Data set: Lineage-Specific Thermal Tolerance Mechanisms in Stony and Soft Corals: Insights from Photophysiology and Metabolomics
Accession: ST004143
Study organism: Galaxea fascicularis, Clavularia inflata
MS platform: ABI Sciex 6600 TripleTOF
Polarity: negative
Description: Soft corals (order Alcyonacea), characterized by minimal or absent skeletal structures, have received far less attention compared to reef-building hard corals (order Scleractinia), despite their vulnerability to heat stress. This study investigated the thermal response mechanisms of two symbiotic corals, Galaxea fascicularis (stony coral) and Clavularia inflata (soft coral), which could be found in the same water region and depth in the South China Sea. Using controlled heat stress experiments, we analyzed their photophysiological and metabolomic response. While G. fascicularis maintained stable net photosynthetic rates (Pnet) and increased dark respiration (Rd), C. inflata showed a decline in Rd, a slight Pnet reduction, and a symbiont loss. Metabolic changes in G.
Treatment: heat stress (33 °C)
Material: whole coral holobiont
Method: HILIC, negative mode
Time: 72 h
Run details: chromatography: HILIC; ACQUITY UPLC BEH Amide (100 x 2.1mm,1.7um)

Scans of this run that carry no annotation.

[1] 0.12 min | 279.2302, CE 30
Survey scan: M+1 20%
<pre>
> 41.999 4
> 57.037 3
> 59.018 18
> 61.990 82
> 76.969 5
> 79.957 4
> 96.959 7
> 96.966 12
> 98.948 11
> 124.007 5
> 126.054 5
> 154.913 9
> 154.925 6
> 172.925 9
> 176.925 9
> 178.979 27
> 183.097 12
> 183.135 15
> 196.999 13
> 198.909 100
> 260.931 10
> 279.229 50
</pre>

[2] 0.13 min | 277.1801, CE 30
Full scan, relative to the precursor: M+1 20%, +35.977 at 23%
<pre>
> 42.999 3
> 61.989 4
> 116.924 7
> 119.018 7
> 134.035 6
> 149.035 5
> 158.919 8
> 176.928 36
> 176.977 5
> 187.042 5
> 193.070 5
> 204.153 24
> 214.913 6
> 218.875 6
> 233.154 16
> 240.908 15
> 240.929 2
> 249.147 4
> 258.922 34
> 277.179 100
</pre>

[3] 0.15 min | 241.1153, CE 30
<pre>
> 41.999 50
> 59.014 21
> 61.989 10
> 61.995 6
> 68.996 11
> 76.973 9
> 79.957 10
> 113.027 9
> 116.926 15
> 116.954 12
> 118.924 23
> 140.001 3
> 153.122 10
> 154.948 17
> 157.120 61
> 159.023 14
> 178.890 15
> 191.005 4
> 196.900 8
> 208.996 19
> 222.867 26
> 225.024 100
</pre>

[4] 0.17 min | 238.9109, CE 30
<pre>
> 59.015 3
> 61.988 3
> 74.991 7
> 91.022 3
> 98.951 1
> 116.929 16
> 130.998 2
> 142.926 14
> 143.106 7
> 149.008 7
> 153.029 4
> 157.125 3
> 160.896 4
> 160.953 4
> 176.894 15
> 176.923 5
> 194.909 17
> 206.997 4
> 207.038 6
> 223.027 100
> 224.251 3
> 225.263 2
</pre>

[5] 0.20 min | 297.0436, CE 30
<pre>
> 59.016 73
> 61.989 36
> 149.011 67
> 183.007 36
> 241.052 21
> 260.930 100
> 264.982 45
> 265.001 22
</pre>

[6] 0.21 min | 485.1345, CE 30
<pre>
> 360.840 1
> 400.869 2
> 466.868 1
> 485.137 100
</pre>

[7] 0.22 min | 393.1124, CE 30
<pre>
> 59.014 10
> 61.989 6
> 146.965 6
> 146.973 2
> 212.048 2
> 248.977 73
> 255.221 1
> 255.236 3
> 255.248 1
> 265.147 16
> 297.241 2
> 297.274 2
> 374.852 11
> 393.113 100
</pre>

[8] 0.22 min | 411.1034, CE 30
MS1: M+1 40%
<pre>
> 59.013 2
> 59.020 1
> 60.995 1
> 61.991 2
> 146.960 4
> 265.150 1
> 310.870 4
> 326.189 4
> 411.103 100
</pre>

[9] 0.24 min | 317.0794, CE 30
<pre>
> 61.989 100
> 116.928 16
> 146.966 89
> 151.035 1
> 176.896 3
> 194.902 6
> 212.046 3
> 255.232 7
> 298.961 1
> 317.078 32
</pre>

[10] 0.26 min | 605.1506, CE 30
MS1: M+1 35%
<pre>
> 146.965 4
> 231.953 1
> 334.885 1
> 350.130 1
> 605.158 100
</pre>

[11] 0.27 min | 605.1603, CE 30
<pre>
> 146.968 2
> 265.140 2
> 350.132 1
> 605.156 100
</pre>

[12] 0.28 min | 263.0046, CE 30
<pre>
> 61.988 22
> 61.997 3
> 96.957 13
> 98.954 25
> 115.925 9
> 116.961 21
> 119.952 7
> 133.016 2
> 138.944 100
> 140.000 13
> 151.014 3
> 156.955 82
> 183.024 9
> 204.911 6
> 222.976 90
> 248.983 17
> 248.991 10
</pre>

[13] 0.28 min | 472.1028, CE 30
<pre>
> 61.989 100
> 248.978 30
> 266.144 2
> 301.923 4
> 409.107 3
</pre>

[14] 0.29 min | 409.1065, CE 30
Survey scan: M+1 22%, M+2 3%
<pre>
> 265.146 1
> 288.078 1
> 409.107 100
</pre>

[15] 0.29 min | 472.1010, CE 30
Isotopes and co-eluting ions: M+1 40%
<pre>
> 61.989 100
> 248.976 20
> 409.108 4
</pre>

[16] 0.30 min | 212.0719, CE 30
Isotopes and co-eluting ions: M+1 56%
<pre>
> 41.998 9
> 61.989 100
> 63.963 11
> 66.008 6
> 76.970 19
> 79.961 11
> 92.028 13
> 92.050 8
> 94.982 20
> 116.933 15
> 124.042 7
> 126.907 12
> 132.052 15
> 136.038 7
> 140.039 11
> 148.033 6
> 166.900 20
> 167.898 16
> 170.026 6
> 197.114 7
> 210.063 7
> 212.072 49
</pre>

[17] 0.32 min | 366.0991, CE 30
<pre>
> 58.032 4
> 59.017 8
> 61.989 31
> 96.959 9
> 119.947 3
> 121.946 7
> 126.054 17
> 138.061 4
> 146.967 30
> 158.914 10
> 166.030 8
> 195.900 18
> 197.102 7
> 222.920 9
> 223.113 7
> 248.970 11
> 265.145 100
> 270.258 5
> 283.257 13
> 284.260 5
</pre>

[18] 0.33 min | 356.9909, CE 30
<pre>
> 59.015 50
> 61.985 34
> 79.958 65
> 257.927 70
> 294.905 100
</pre>

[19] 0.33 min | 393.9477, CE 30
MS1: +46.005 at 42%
<pre>
> 79.958 20
> 80.917 100
> 116.928 64
> 146.960 36
</pre>

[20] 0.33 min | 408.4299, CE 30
<pre>
> 61.988 7
> 78.917 100
> 79.958 30
> 79.961 37
> 80.918 90
> 80.964 68
> 96.958 41
> 114.926 18
</pre>

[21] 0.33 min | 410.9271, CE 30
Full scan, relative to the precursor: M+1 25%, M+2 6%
<pre>
> 61.987 4
> 78.918 49
> 79.961 19
> 80.918 100
> 96.958 42
> 114.926 11
> 116.922 20
> 393.106 42
</pre>

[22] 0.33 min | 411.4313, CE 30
<pre>
> 79.960 99
> 80.918 100
> 96.958 55
> 96.965 36
</pre>

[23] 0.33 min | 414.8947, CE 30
<pre>
> 61.992 100
> 80.969 23
> 96.957 75
> 179.034 68
</pre>

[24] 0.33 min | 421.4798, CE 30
<pre>
> 80.916 100
> 80.924 15
> 96.961 66
> 114.928 95
> 116.925 24
> 254.117 18
</pre>

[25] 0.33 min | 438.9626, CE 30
<pre>
> 78.919 56
> 79.959 37
> 80.917 100
> 80.967 19
> 96.960 55
> 114.923 30
> 116.922 68
> 334.903 25
> 358.834 53
> 401.998 56
</pre>

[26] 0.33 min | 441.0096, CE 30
<pre>
> 79.955 44
> 80.916 100
</pre>

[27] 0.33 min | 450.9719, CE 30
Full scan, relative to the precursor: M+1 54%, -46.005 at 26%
<pre>
> 78.917 73
> 146.967 100
</pre>

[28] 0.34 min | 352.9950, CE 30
<pre>
> 61.991 59
> 79.959 100
> 243.107 97
> 255.230 20
</pre>

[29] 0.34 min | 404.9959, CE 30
<pre>
> 78.917 19
> 79.954 35
> 79.961 24
> 80.916 100
> 80.963 4
> 96.958 31
> 114.934 13
> 116.929 17
</pre>

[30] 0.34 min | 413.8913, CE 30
<pre>
> 79.956 31
> 96.959 100
> 114.925 32
</pre>

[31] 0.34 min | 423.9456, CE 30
<pre>
> 78.923 45
> 79.960 68
> 80.917 100
> 96.962 20
> 271.077 67
</pre>

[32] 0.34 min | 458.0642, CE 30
<pre>
> 78.924 99
> 80.964 100
</pre>

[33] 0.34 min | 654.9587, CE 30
<pre>
> 618.985 30
> 619.012 97
> 654.957 100
</pre>

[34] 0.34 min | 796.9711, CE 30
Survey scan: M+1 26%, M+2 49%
<pre>
> 671.975 8
> 722.043 3
> 759.016 3
> 761.000 18
> 796.969 100
</pre>

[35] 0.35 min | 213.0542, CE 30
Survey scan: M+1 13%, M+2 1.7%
<pre>
> 79.958 4
> 92.024 13
> 93.035 18
> 145.031 3
> 169.064 17
> 213.058 100
</pre>

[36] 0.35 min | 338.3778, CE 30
<pre>
> 79.957 2
> 96.960 100
> 98.955 9
</pre>

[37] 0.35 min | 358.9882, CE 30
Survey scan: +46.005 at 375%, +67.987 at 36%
<pre>
> 59.016 43
> 61.989 59
> 79.958 100
> 80.966 67
> 96.956 18
> 126.902 63
</pre>

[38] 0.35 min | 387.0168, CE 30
<pre>
> 78.916 6
> 78.924 12
> 79.958 70
> 80.967 24
> 96.958 100
> 114.925 83
> 116.924 92
</pre>

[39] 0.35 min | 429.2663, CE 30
<pre>
> 79.957 4
> 80.916 2
> 96.960 4
> 114.931 1
> 118.915 3
> 274.112 2
> 429.269 100
</pre>

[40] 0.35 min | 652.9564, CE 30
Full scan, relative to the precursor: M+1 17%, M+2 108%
<pre>
> 580.996 85
> 652.948 100
</pre>

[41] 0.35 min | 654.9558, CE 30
<pre>
> 146.969 15
> 575.226 20
> 581.002 40
> 583.010 100
> 618.973 31
> 619.003 46
> 654.957 32
</pre>

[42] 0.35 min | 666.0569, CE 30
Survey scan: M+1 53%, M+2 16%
<pre>
> 666.059 100
</pre>

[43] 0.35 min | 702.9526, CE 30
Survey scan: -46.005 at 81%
<pre>
> 631.023 1
> 666.066 100
> 666.106 2
> 666.964 6
> 666.990 10
> 702.956 50
</pre>

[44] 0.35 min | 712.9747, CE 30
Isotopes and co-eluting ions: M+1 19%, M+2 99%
<pre>
> 78.919 2
> 561.043 4
> 631.020 6
> 633.015 70
> 633.103 13
> 676.891 4
> 712.983 100
</pre>

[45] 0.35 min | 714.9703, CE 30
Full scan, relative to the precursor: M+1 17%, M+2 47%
<pre>
> 80.916 1
> 599.015 3
> 633.038 21
> 635.018 100
> 635.057 15
> 635.095 11
> 635.120 14
> 635.140 3
</pre>

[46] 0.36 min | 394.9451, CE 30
<pre>
> 59.016 22
> 78.916 11
> 79.957 11
> 80.919 69
> 96.962 100
> 114.923 44
> 116.925 31
> 269.169 40
> 271.163 54
> 313.144 29
</pre>

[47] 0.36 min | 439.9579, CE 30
<pre>
> 78.919 36
> 79.956 19
> 80.917 100
> 80.967 11
> 81.952 11
> 96.959 49
> 98.955 18
> 114.927 17
> 114.935 13
> 116.922 27
> 341.180 23
> 385.158 61
> 412.913 13
</pre>

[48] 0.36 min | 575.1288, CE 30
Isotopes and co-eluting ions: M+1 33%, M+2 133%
<pre>
> 96.960 8
> 495.150 2
> 495.172 1
> 575.130 100
</pre>

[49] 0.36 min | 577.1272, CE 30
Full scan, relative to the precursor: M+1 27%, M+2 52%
<pre>
> 96.959 3
> 497.163 1
> 542.162 1
> 577.126 100
</pre>

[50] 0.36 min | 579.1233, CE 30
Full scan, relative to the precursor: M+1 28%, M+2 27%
<pre>
> 96.959 5
> 98.954 1
> 577.139 3
> 579.123 100
</pre>

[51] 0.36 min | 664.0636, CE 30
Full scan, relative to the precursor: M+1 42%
<pre>
> 664.066 100
</pre>

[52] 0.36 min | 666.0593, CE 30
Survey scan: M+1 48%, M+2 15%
<pre>
> 666.060 100
</pre>

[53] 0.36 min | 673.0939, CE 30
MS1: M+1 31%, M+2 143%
<pre>
> 591.263 1
> 593.141 100
> 635.394 1
> 666.060 28
</pre>

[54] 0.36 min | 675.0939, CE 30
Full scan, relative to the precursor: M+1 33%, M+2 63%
<pre>
> 593.145 4
> 595.025 1
> 595.139 100
</pre>

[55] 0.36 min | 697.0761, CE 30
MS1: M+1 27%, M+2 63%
<pre>
> 577.121 2
> 595.130 1
> 595.151 1
> 617.107 1
> 624.854 1
> 661.286 1
> 697.078 100
</pre>

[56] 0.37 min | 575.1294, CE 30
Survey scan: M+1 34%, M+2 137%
<pre>
> 96.960 9
> 291.164 2
> 457.290 1
> 539.148 1
> 573.309 1
> 575.132 100
</pre>

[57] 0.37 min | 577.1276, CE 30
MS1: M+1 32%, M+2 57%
<pre>
> 96.960 6
> 265.126 1
> 575.423 1
> 577.129 100
</pre>

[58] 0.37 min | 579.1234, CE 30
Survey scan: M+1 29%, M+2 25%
<pre>
> 96.961 4
> 577.117 1
> 579.130 100
</pre>

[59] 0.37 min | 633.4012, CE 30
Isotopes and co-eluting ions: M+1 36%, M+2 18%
<pre>
> 225.187 6
> 243.196 31
> 285.205 29
> 347.195 1
> 548.407 1
> 631.396 1
> 633.405 100
</pre>

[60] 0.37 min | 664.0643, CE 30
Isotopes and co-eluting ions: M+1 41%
<pre>
> 633.397 1
> 664.068 100
</pre>
